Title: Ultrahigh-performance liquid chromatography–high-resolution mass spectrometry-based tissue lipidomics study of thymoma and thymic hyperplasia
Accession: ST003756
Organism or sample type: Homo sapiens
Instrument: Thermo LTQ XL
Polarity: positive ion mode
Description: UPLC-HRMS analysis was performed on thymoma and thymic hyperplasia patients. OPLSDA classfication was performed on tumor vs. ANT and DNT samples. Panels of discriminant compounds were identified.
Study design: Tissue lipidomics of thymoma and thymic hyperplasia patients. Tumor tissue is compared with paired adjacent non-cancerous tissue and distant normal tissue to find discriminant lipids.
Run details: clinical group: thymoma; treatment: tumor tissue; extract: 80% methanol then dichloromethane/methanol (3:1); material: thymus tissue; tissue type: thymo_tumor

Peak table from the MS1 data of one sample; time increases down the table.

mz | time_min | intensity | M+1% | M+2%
520.383 | 1.72 | 9.9e4 | 18 | -
788.542 | 1.72 | 8.7e4 | 28 | 3
908.583 | 1.72 | 1.2e4 | 50 | -
355.331 | 1.74 | 1.1e5 | 13 | -
615.454 | 1.74 | 2.9e4 | 52 | -
832.531 | 1.74 | 1.2e4 | - | -
387.267 | 1.74 | 1.1e4 | - | -
497.307 | 1.75 | 2.8e4 | 27 | -
447.325 | 1.75 | 2.3e4 | 19 | -
565.565 | 1.75 | 1.6e4 | 34 | -
455.361 | 1.77 | 1.5e4 | 23 | -
686.437 | 1.77 | 1.2e4 | 41 | -
816.573 | 1.80 | 3.9e4 | 49 | 10
301.321 | 1.80 | 3.7e4 | 15 | -
578.416 | 1.80 | 2.6e4 | 22 | -
306.276 | 1.80 | 2.6e4 | - | -
348.265 | 1.80 | 2.0e4 | 15 | -
615.577 | 1.80 | 1.5e4 | 39 | -
850.613 | 1.80 | 1.1e4 | 54 | -
332.292 | 1.82 | 1.1e5 | 15 | -
641.594 | 1.82 | 2.9e4 | 38 | -
283.274 | 1.82 | 2.6e4 | 13 | -
381.346 | 1.82 | 2.0e4 | 16 | -
105.042 | 1.82 | 1.5e4 | - | -
1182.064 | 1.82 | 1.5e4 | 81 | 38
473.340 | 1.84 | 2.4e4 | 23 | -
552.400 | 1.84 | 2.2e4 | 29 | -
591.580 | 1.84 | 1.2e4 | - | -
391.283 | 1.85 | 1.2e5 | 14 | -
832.567 | 1.85 | 4.0e4 | 46 | -
571.427 | 1.85 | 1.9e4 | 59 | -
413.282 | 1.85 | 1.2e4 | - | -
798.562 | 1.87 | 2.5e4 | 51 | 15
522.202 | 1.87 | 1.9e4 | 31 | -
796.546 | 1.89 | 1.4e4 | 52 | -
860.599 | 1.89 | 1.2e4 | 54 | -
137.045 | 1.90 | 3.1e4 | - | -
549.414 | 1.90 | 2.4e4 | 52 | -
355.367 | 1.90 | 1.4e4 | - | -
309.289 | 1.90 | 1.3e4 | - | -
